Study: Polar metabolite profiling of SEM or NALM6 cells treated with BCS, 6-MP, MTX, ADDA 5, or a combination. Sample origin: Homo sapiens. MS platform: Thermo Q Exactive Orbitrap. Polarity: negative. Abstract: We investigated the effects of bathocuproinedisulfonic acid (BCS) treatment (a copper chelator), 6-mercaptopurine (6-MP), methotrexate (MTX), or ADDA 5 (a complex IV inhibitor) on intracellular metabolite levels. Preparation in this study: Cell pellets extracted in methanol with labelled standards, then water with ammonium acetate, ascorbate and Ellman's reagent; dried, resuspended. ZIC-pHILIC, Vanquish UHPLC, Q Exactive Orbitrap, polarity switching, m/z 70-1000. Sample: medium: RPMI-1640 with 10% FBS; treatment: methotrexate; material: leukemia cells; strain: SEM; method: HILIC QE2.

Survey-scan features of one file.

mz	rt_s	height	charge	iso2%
138.003	527	1.7e5	-	-
364.057	528	2.2e6	-	-
226.013	528	6.2e5	-	-
139.053	528	5.3e5	-	-
292.073	528	5.2e5	-	-
319.048	528	4.9e5	-	-
375.086	528	4.0e5	-	-
237.062	528	3.8e5	-	-
307.031	528	3.5e5	-	-
220.047	528	2.6e5	-	-
211.002	528	2.6e5	-	-
74.025	528	2.5e5	-	-
223.047	528	2.1e5	-	-
223.000	528	2.0e5	-	-
395.064	528	1.9e5	-	-
124.989	528	1.7e5	-	-
242.080	529	1.3e6	1	-
305.052	529	1.2e6	-	-
234.062	529	7.6e5	-	-
448.123	529	1.9e5	1	-
439.149	530	7.6e5	1	-
308.068	530	7.1e5	-	-
179.021	530	6.2e5	-	-
336.063	530	5.7e5	-	-
391.089	530	5.7e5	1	-
139.986	530	2.7e5	-	-
295.067	530	2.6e5	-	-
397.080	530	2.2e5	-	-
578.949	530	1.9e5	-	-
323.062	531	1.5e6	-	-
309.064	531	2.6e6	1	71
337.059	531	2.1e6	-	-
130.052	531	1.8e6	-	-
369.085	531	8.0e5	1	-
215.057	531	6.8e5	-	-
155.036	531	6.4e5	-	-
233.067	531	5.5e5	-	-
422.144	531	4.5e5	1	-
357.068	531	3.8e5	-	-
484.019	531	2.9e5	1	-
333.045	531	2.9e5	-	-
352.057	531	2.5e5	-	-
280.973	531	2.0e5	-	-
152.037	531	1.9e5	-	-
353.054	533	1.2e6	-	-
318.096	533	5.3e5	1	-
143.036	533	5.1e5	-	-
372.023	533	3.4e5	-	-
562.954	533	3.0e5	-	-
137.026	533	3.0e5	-	-
273.073	533	2.8e5	-	-
331.088	533	2.5e5	-	-
317.050	533	2.4e5	-	-
127.041	533	1.9e5	-	-
353.071	534	7.2e5	1	-
355.034	534	1.8e5	-	-
125.026	534	1.2e6	-	-
171.008	534	1.2e6	-	-
163.075	534	8.6e5	-	-
80.965	534	8.2e5	-	-
256.096	534	7.1e5	-	-
154.063	534	5.0e5	-	-
284.041	534	4.1e5	-	-
280.029	534	3.6e5	-	-
187.023	534	3.6e5	-	-
274.057	534	3.5e5	-	-
197.023	534	3.5e5	-	-
373.045	534	3.4e5	-	-
276.073	534	3.2e5	-	-
191.037	534	2.8e5	-	-
469.101	534	2.6e5	-	-
294.083	534	2.5e5	-	-
122.026	534	2.1e5	-	-
368.089	534	2.1e5	-	-
371.019	535	2.4e6	-	-
165.050	536	1.0e6	-	-
165.035	536	7.9e5	-	-
198.991	536	7.7e5	-	-
135.946	536	4.7e5	-	-
165.052	536	2.9e5	-	-
252.034	536	2.2e5	-	-
167.036	536	1.8e5	-	-
287.041	537	5.9e5	-	-
199.983	537	4.9e5	-	-
162.042	537	3.0e5	-	-
159.031	537	2.5e5	-	-
407.084	538	2.5e5	-	-
151.005	538	2.0e6	-	-
439.090	538	1.9e6	1	4
291.072	538	1.6e6	-	-
123.010	538	4.1e5	-	-
377.054	538	4.1e5	1	-
193.036	538	3.6e5	-	-
121.031	538	3.5e5	-	-
382.068	538	3.1e5	-	-
367.069	538	3.0e5	-	-
143.109	538	2.8e5	-	-
251.078	538	2.7e5	-	-
115.078	538	1.8e5	-	-
167.000	538	1.7e5	-	-
168.014	540	2.2e6	-	-
247.046	540	1.6e6	1	-
334.078	540	1.5e6	1	2
383.064	540	1.3e6	1	-
563.950	540	1.3e6	-	-
321.081	540	5.7e5	-	-
438.094	540	4.6e5	-	-
145.020	540	3.5e5	-	-
137.037	540	3.5e5	-	-
133.042	540	3.3e5	-	-
92.047	540	3.1e5	-	-
381.084	540	2.3e5	-	-
212.003	540	2.1e5	-	-
280.067	540	2.0e5	-	-
137.008	540	1.9e5	-	-
106.997	540	1.7e5	-	-
274.972	541	2.0e5	-	-
111.010	541	1.6e6	1	-
335.062	541	1.5e6	-	-
419.064	541	5.3e5	1	-
124.000	541	4.6e5	-	-
169.063	541	3.8e5	-	-
320.965	541	3.7e5	1	-
229.036	541	3.4e5	-	-
255.992	541	3.2e5	-	-
155.994	541	2.6e5	-	-
100.040	541	2.0e5	-	-
271.057	541	1.9e5	-	-
267.061	541	1.9e5	-	-
137.942	541	1.7e5	-	-
435.079	543	2.4e6	1	9
307.048	543	8.3e5	1	-
138.987	543	6.8e5	-	-
152.990	543	6.5e5	-	-
229.987	543	5.3e5	-	-
382.080	543	4.8e5	-	-
276.987	543	4.7e5	-	-
465.070	543	3.8e5	1	-
351.038	543	3.4e5	-	-
145.022	543	3.3e5	-	-
380.064	543	3.3e5	-	-
260.993	543	3.2e5	-	-
564.953	543	3.2e5	-	-
110.026	543	3.0e5	-	-
381.049	543	3.0e5	-	-
172.026	543	2.2e5	-	-
364.070	543	1.9e5	-	-
121.042	543	1.8e5	-	-
363.038	544	6.9e5	-	-
379.033	544	2.5e5	-	-
379.069	544	2.1e5	-	-
89.024	544	1.3e6	-	-
377.073	544	3.6e5	-	-
246.034	544	3.0e5	-	-
401.057	544	2.8e5	-	-
118.016	544	2.6e5	-	-
445.043	544	2.3e5	-	-
407.064	544	1.9e5	-	-
281.470	544	1.9e5	-	-
184.992	544	1.9e5	-	-
130.016	546	1.4e6	-	-
343.042	546	1.1e6	1	8
346.056	546	8.1e5	1	-
168.044	546	7.8e5	-	-
409.044	546	4.6e5	-	-
144.032	546	3.6e5	-	-
408.060	546	3.6e5	-	-
345.027	546	2.2e5	-	-
405.029	546	2.2e5	-	-
122.992	546	1.9e5	-	-
266.088	547	1.9e5	-	-
662.104	547	2.2e6	1	7
391.033	547	1.1e6	1	-
383.986	547	6.9e5	1	-
148.035	547	4.1e5	-	-
76.970	547	3.5e5	-	-
390.037	547	3.3e5	-	-
91.022	547	3.0e5	-	-
126.021	547	3.0e5	-	-
166.055	547	2.8e5	-	-
149.037	547	2.6e5	-	-
109.042	547	2.4e5	-	-
142.016	547	2.2e5	-	-
156.014	547	1.8e5	-	-
540.054	548	1.6e6	1	-
349.059	548	1.2e6	1	-
212.076	549	1.0e6	-	-
117.021	549	9.2e5	-	-
449.075	549	7.2e5	1	-
317.032	549	5.6e5	1	-
348.063	549	4.2e5	-	-
363.057	549	4.2e5	-	-
218.031	549	3.6e5	-	-
333.028	549	3.6e5	-	-
128.000	549	3.3e5	-	-
429.049	549	2.7e5	-	-
421.063	549	2.5e5	-	-
290.088	549	2.2e5	-	-
389.053	549	1.8e5	-	-
461.075	549	1.8e5	-	-
